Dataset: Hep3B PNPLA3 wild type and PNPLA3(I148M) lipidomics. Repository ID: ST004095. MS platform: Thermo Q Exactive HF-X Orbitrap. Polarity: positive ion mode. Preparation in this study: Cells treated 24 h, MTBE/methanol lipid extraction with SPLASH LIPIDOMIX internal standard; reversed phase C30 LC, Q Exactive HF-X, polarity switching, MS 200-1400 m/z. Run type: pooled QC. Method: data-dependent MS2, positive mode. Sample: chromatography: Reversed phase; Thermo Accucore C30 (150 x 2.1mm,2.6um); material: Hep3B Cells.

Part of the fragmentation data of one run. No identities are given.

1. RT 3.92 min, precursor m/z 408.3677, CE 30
Major, above 50% of base peak:
213.943
Moderate, 15-50%:
302.792,213.934,205.853,120.062,118.010,54.926

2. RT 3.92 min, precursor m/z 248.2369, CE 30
Major, above 50% of base peak:
248.237
Minor, below 15%:
160.061,100.096,91.008,76.894

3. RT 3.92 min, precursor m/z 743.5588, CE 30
Major, above 50% of base peak:
672.145,669.573,639.560,578.684,486.717,453.662,302.798,247.799,186.965,114.113

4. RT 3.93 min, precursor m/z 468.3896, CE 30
Major, above 50% of base peak:
328.026,260.824,211.155,211.130,175.185,142.867,133.086,89.060,76.971
Moderate, 15-50%:
268.745

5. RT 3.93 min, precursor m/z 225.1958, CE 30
Major, above 50% of base peak:
225.196
Moderate, 15-50%:
158.061,114.091,100.892,100.112,59.916

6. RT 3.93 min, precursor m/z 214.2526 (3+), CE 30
Major, above 50% of base peak:
214.252,191.023
Moderate, 15-50%:
320.036,161.297,102.231,62.008,56.194
Minor, below 15%:
249.299,168.120,54.525

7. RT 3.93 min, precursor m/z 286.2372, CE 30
Major, above 50% of base peak:
242.206,213.168,213.145,109.922

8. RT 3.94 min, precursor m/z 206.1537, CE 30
Major, above 50% of base peak:
206.154
Minor, below 15%:
187.223,160.097,112.895,106.931,100.087,91.880

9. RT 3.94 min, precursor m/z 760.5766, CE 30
Major, above 50% of base peak:
302.804,302.784
Moderate, 15-50%:
701.800,606.070,559.711,332.037,179.001,133.086,97.852,89.060

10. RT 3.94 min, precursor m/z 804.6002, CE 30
Major, above 50% of base peak:
210.923
Moderate, 15-50%:
302.800,302.781,89.060,62.073
Minor, below 15%:
771.552,495.311,401.030,317.129,210.943

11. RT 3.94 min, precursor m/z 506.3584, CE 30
Major, above 50% of base peak:
506.359,302.792,210.937,210.919
Moderate, 15-50%:
336.772,330.944,262.744,150.810,86.097,79.045

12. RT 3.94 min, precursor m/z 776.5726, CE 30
Major, above 50% of base peak:
214.951
Moderate, 15-50%:
583.413,580.958,443.009,430.924,403.894,321.160,295.994,109.880,98.021

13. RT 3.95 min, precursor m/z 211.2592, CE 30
Major, above 50% of base peak:
151.075,149.059,128.019,123.081,65.915
Moderate, 15-50%:
153.091,147.050,58.906

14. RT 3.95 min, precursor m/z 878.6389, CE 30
Major, above 50% of base peak:
302.792
Moderate, 15-50%:
782.406,712.219,133.085,123.954,104.880

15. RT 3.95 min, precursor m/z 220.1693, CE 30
Major, above 50% of base peak:
220.169
Minor, below 15%:
128.019,123.047,92.038,70.955

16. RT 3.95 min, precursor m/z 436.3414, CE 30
Major, above 50% of base peak:
376.927,302.801,302.782,298.127,244.015,221.275,180.216,161.987,107.997,67.995

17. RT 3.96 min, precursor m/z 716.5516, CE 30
Major, above 50% of base peak:
214.982,214.971,133.086,89.060
Moderate, 15-50%:
703.916,187.014,167.926,127.027,68.095,63.950

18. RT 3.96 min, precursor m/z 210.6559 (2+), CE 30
Major, above 50% of base peak:
214.981,149.060
Moderate, 15-50%:
403.006,214.970,128.019,107.070,92.057,59.050,56.565,52.322

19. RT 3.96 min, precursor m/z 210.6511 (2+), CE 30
Major, above 50% of base peak:
302.796,149.060,128.019,62.142
Moderate, 15-50%:
298.031,246.143,170.066,159.711,107.070,63.295

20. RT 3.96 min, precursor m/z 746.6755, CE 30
Major, above 50% of base peak:
384.323,302.784,133.086,89.060
Moderate, 15-50%:
559.903,470.969,290.298,82.050,81.989,65.094

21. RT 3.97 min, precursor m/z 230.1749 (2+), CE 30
Major, above 50% of base peak:
230.175,214.690,214.678,195.137
Moderate, 15-50%:
155.616,104.049,73.662,69.632,63.573,61.988

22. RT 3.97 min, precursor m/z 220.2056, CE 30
Major, above 50% of base peak:
220.206
Moderate, 15-50%:
214.838
Minor, below 15%:
108.915,74.997,56.989,56.987,54.077

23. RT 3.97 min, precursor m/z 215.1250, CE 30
Major, above 50% of base peak:
215.125
Moderate, 15-50%:
50.071
Minor, below 15%:
108.919,104.118

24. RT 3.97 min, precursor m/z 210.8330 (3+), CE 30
Major, above 50% of base peak:
214.953,214.664,214.649,214.638,149.059,147.050
Moderate, 15-50%:
507.459,469.921,101.253,83.014

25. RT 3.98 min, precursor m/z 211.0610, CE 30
Major, above 50% of base peak:
149.060,128.019
Moderate, 15-50%:
160.081,151.075,147.050,123.080,121.949,107.085,105.034,105.003

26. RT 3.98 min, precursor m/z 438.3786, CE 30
Major, above 50% of base peak:
215.027
Moderate, 15-50%:
343.392,158.833,89.060,68.096

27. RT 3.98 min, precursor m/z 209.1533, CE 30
Major, above 50% of base peak:
209.153
Moderate, 15-50%:
131.149,98.979,67.032

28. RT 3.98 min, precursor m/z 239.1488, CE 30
Major, above 50% of base peak:
215.050,89.060
Moderate, 15-50%:
215.062,210.905,191.226,180.997,105.033,88.027,65.968,51.961

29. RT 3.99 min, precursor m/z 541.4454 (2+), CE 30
Major, above 50% of base peak:
211.783,211.770
Moderate, 15-50%:
995.426,435.234,302.788,207.319,133.086,121.451,89.060,79.819

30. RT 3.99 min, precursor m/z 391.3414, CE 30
Major, above 50% of base peak:
214.927,89.060
Moderate, 15-50%:
298.122,298.079,268.899,157.918,149.827,149.024,87.926,58.073

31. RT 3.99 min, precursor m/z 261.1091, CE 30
Major, above 50% of base peak:
261.111,198.773,162.194,162.079,125.978,89.903,87.862,75.931,74.097

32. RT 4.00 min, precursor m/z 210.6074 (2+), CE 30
Major, above 50% of base peak:
212.343
Moderate, 15-50%:
362.480,302.793,212.332,149.059,94.651,87.044
Minor, below 15%:
357.621,192.835,191.612

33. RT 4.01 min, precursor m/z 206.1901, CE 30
Major, above 50% of base peak:
206.190
Minor, below 15%:
160.097,119.940,59.033

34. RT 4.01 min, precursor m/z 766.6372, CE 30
Major, above 50% of base peak:
605.755,454.124,396.898,312.821,302.789,290.260,215.267,215.255,205.877,91.127

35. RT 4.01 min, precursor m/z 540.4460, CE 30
Major, above 50% of base peak:
302.797,133.086,89.060
Moderate, 15-50%:
438.090,346.915,340.197,246.012,200.191,165.052,62.093

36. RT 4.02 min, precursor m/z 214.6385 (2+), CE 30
Major, above 50% of base peak:
302.785,214.635,208.281,191.023,126.057,111.944,105.447,82.938
Moderate, 15-50%:
424.218,128.413

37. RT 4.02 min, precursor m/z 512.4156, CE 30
Major, above 50% of base peak:
133.086,89.060
Moderate, 15-50%:
444.877,324.325,307.816,302.785,145.977,129.132,77.965,60.016

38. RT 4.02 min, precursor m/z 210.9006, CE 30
Major, above 50% of base peak:
149.060,147.050,128.019
Moderate, 15-50%:
196.167,130.021

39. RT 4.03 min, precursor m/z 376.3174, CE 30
Major, above 50% of base peak:
326.054,302.799,259.251,235.126,211.942,211.923,171.793,110.150

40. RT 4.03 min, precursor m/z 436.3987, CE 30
Major, above 50% of base peak:
212.184
Moderate, 15-50%:
430.048,351.416,332.697,302.793,258.291,212.172,191.151,157.848

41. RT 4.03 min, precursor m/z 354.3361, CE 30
Major, above 50% of base peak:
210.952,210.939
Moderate, 15-50%:
302.794,210.930,103.076,62.072
Minor, below 15%:
203.882,189.960,106.866

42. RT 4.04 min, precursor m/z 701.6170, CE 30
Major, above 50% of base peak:
650.237,548.921,410.004,384.326,302.796,231.277,205.238,154.117,140.130,62.016

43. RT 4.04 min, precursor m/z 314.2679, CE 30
Major, above 50% of base peak:
302.787,225.079,204.139,65.087

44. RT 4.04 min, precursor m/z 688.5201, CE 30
Major, above 50% of base peak:
302.792,214.147,214.136,133.086,89.060
Moderate, 15-50%:
674.074,540.046,414.930,324.734,227.163

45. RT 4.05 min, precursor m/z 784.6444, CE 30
Major, above 50% of base peak:
214.052,214.040
Moderate, 15-50%:
781.233,690.260,618.451,543.495,302.785,148.136,129.928,87.866

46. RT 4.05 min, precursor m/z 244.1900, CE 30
Major, above 50% of base peak:
214.045,213.964,102.925,50.916

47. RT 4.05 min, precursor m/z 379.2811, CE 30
Major, above 50% of base peak:
302.786
Moderate, 15-50%:
344.267,333.776,268.807,115.061,63.994

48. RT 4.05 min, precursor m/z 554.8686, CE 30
Major, above 50% of base peak:
523.570,486.185,302.785,290.686,194.209,76.100,70.882,62.023,62.022

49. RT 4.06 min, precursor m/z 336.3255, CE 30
Major, above 50% of base peak:
302.789,151.096,62.052
Moderate, 15-50%:
214.864,109.101,85.947,63.946,52.903

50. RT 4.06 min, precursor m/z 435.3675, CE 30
Major, above 50% of base peak:
89.060
Moderate, 15-50%:
360.429,350.999,302.801,302.785,185.208

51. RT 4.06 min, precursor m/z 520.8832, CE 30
Major, above 50% of base peak:
211.956
Moderate, 15-50%:
353.740,353.330,302.788,62.034
Minor, below 15%:
411.338,406.286,267.237,69.915

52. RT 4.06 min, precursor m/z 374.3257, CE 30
Major, above 50% of base peak:
302.786
Moderate, 15-50%:
367.933,278.300,144.961,144.942

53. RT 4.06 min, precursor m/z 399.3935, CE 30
Major, above 50% of base peak:
372.690,324.131,302.787,269.918,237.784,234.055,160.171,158.890,89.022,76.987

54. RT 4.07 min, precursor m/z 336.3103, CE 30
Major, above 50% of base peak:
215.264,151.096
Moderate, 15-50%:
316.243,279.804,247.188,177.116,134.934,60.092,60.015,57.070

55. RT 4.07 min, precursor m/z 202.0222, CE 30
Major, above 50% of base peak:
179.006
Moderate, 15-50%:
202.022,170.117,167.106,149.059
Minor, below 15%:
149.096,93.891

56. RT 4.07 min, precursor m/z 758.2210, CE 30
Major, above 50% of base peak:
470.838,359.028,302.788,148.818
Moderate, 15-50%:
72.891

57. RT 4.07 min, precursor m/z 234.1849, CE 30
Major, above 50% of base peak:
234.185
Minor, below 15%:
220.820,214.274,165.842,78.099

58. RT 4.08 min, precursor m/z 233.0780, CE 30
Major, above 50% of base peak:
212.059
Moderate, 15-50%:
212.072,114.361,111.672,101.633,62.030
Minor, below 15%:
159.731

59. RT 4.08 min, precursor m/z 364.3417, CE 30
Major, above 50% of base peak:
213.316
Moderate, 15-50%:
302.792,257.674,254.631,215.051,204.505,172.386,129.706,73.371

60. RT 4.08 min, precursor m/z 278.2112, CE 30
Major, above 50% of base peak:
278.211
Moderate, 15-50%:
220.262,124.087,116.880,74.940,61.990,57.048,56.005,51.080

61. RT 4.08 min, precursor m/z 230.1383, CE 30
Major, above 50% of base peak:
212.193,204.788,195.138,175.782,154.003

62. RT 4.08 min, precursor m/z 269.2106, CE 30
Major, above 50% of base peak:
250.812,228.232,209.066,190.238,164.953,147.130,74.081,71.883,68.101
Moderate, 15-50%:
62.897

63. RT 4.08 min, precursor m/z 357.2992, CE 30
Major, above 50% of base peak:
302.791
Moderate, 15-50%:
305.299,262.874,212.555,162.284,104.569,65.738,62.170,61.864,52.642

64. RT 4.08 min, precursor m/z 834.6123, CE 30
Major, above 50% of base peak:
761.975,214.927,133.085,86.867
Moderate, 15-50%:
214.937,208.065,153.196

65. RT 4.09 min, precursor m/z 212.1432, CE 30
Major, above 50% of base peak:
212.143
Moderate, 15-50%:
195.123,133.086,89.060
Minor, below 15%:
170.156

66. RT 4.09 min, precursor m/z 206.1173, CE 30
Major, above 50% of base peak:
206.118
Minor, below 15%:
51.064,50.933

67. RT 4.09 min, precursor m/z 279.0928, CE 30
Major, above 50% of base peak:
279.093
Minor, below 15%:
273.050,262.842,219.056,194.843,61.943

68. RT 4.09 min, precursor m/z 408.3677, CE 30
Major, above 50% of base peak:
302.796,164.173,93.018,68.038,62.001,50.906
Moderate, 15-50%:
60.047

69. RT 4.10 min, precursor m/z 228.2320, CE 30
Major, above 50% of base peak:
228.232
Moderate, 15-50%:
205.039,163.964
Minor, below 15%:
204.866,196.782

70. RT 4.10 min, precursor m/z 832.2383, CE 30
Major, above 50% of base peak:
302.788,228.001,119.043,87.922

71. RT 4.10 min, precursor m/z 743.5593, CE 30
Major, above 50% of base peak:
302.798
Moderate, 15-50%:
700.946,471.436,161.910,61.968

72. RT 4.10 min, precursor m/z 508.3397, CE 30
Major, above 50% of base peak:
211.162,211.149
Moderate, 15-50%:
419.975,302.800,302.783,211.141,168.989,118.049,108.968,62.062

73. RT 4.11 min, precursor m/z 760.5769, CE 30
Major, above 50% of base peak:
215.130,89.060
Moderate, 15-50%:
583.063,302.794,266.866,213.095,80.874

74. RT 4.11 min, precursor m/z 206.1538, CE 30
Major, above 50% of base peak:
206.153
Minor, below 15%:
194.837,176.141,81.905,56.045

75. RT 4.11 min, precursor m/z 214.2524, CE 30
Major, above 50% of base peak:
214.252,191.024
Minor, below 15%:
200.118,154.850,148.869,118.977,72.889,68.082,60.068,55.908

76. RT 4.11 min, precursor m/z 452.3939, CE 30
Major, above 50% of base peak:
302.799,89.060
Moderate, 15-50%:
262.725,147.980,133.086,110.911

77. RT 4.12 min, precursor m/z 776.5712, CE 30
Major, above 50% of base peak:
670.383,380.939,363.117,302.796,143.928,133.086,89.060

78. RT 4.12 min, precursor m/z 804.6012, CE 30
Major, above 50% of base peak:
615.944,597.482,475.908,384.805,383.923,356.989,306.938,201.895,111.139,89.060

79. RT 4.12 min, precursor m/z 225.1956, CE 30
Major, above 50% of base peak:
225.195
Moderate, 15-50%:
198.811,127.091,100.112,85.099,81.105

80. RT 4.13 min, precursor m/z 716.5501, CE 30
Major, above 50% of base peak:
214.750,89.060
Moderate, 15-50%:
622.374,434.708,398.138,362.248,342.905,150.970,133.086,95.905

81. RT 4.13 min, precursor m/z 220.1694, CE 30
Major, above 50% of base peak:
220.169
Moderate, 15-50%:
214.812,214.800
Minor, below 15%:
201.201,150.101,120.041,108.049,96.109,72.982

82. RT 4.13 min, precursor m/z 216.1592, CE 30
Major, above 50% of base peak:
213.881,193.022
Moderate, 15-50%:
213.865,199.096,181.122,118.838,117.879,82.904,72.065,71.891

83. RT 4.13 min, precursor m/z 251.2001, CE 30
Major, above 50% of base peak:
214.642,59.050
Moderate, 15-50%:
147.541,95.151,91.079,65.466,62.833,55.171,51.740,51.209

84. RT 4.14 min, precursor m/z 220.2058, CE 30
Major, above 50% of base peak:
220.205
Minor, below 15%:
205.961,202.123,175.123,115.028,104.055

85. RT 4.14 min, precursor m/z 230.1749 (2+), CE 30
Major, above 50% of base peak:
213.950
Moderate, 15-50%:
422.681,302.793,230.176,213.148,195.138,123.938,61.995,60.133,57.662

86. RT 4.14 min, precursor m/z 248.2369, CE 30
Major, above 50% of base peak:
248.237
Minor, below 15%:
206.071,197.913,166.121,120.890,71.941

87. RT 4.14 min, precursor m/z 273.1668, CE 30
Major, above 50% of base peak:
273.167
Moderate, 15-50%:
141.019
Minor, below 15%:
111.031,67.080,64.968,60.012

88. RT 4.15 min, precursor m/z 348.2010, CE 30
Major, above 50% of base peak:
302.789,213.166,113.060
Moderate, 15-50%:
213.178,125.964,122.014,112.988,60.945

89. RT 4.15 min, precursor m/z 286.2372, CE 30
Major, above 50% of base peak:
212.905
Moderate, 15-50%:
261.282,232.025,212.892,207.221,178.982,167.040,149.884,82.068,52.031

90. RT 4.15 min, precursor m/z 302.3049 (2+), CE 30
Major, above 50% of base peak:
302.305,214.647,214.634
Moderate, 15-50%:
512.047,334.541,314.204,191.881,136.575,108.204,98.653

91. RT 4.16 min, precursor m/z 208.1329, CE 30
Major, above 50% of base peak:
143.997,125.986,84.960
Moderate, 15-50%:
208.133,167.013
Minor, below 15%:
190.122,184.865,176.106,102.970,58.046

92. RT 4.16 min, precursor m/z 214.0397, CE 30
Major, above 50% of base peak:
191.024
Moderate, 15-50%:
214.041,204.805,163.006,62.053

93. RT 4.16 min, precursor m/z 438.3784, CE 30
Major, above 50% of base peak:
419.823,383.135,302.803,290.907,252.299,169.936,133.086,89.060

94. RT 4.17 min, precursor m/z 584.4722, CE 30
Major, above 50% of base peak:
211.065
Moderate, 15-50%:
302.792,211.079,133.086,89.060
Minor, below 15%:
462.775,422.110,324.988,250.787,77.042

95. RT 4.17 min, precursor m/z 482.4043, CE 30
Major, above 50% of base peak:
341.304
Moderate, 15-50%:
133.085,89.060
Minor, below 15%:
302.787,297.231,219.254,172.158,168.216,94.939,74.889

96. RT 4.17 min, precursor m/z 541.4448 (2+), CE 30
Major, above 50% of base peak:
966.425,370.891,302.792,214.157,214.145,159.758,89.060
Moderate, 15-50%:
202.551,192.581,123.366

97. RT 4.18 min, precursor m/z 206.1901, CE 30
Major, above 50% of base peak:
206.190
Minor, below 15%:
184.201,183.037,116.994,80.930,61.990,54.892

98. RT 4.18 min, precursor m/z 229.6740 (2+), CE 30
Major, above 50% of base peak:
229.674,214.644
Moderate, 15-50%:
408.954,302.795,129.032,97.375,87.436,51.665
Minor, below 15%:
246.671,93.437

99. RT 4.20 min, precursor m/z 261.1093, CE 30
Major, above 50% of base peak:
214.933
Moderate, 15-50%:
261.110,147.929,142.065,61.985

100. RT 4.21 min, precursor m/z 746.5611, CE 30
Major, above 50% of base peak:
89.060
Moderate, 15-50%:
712.250,550.533,512.524,302.788,282.251,141.006,133.086,91.874,75.089
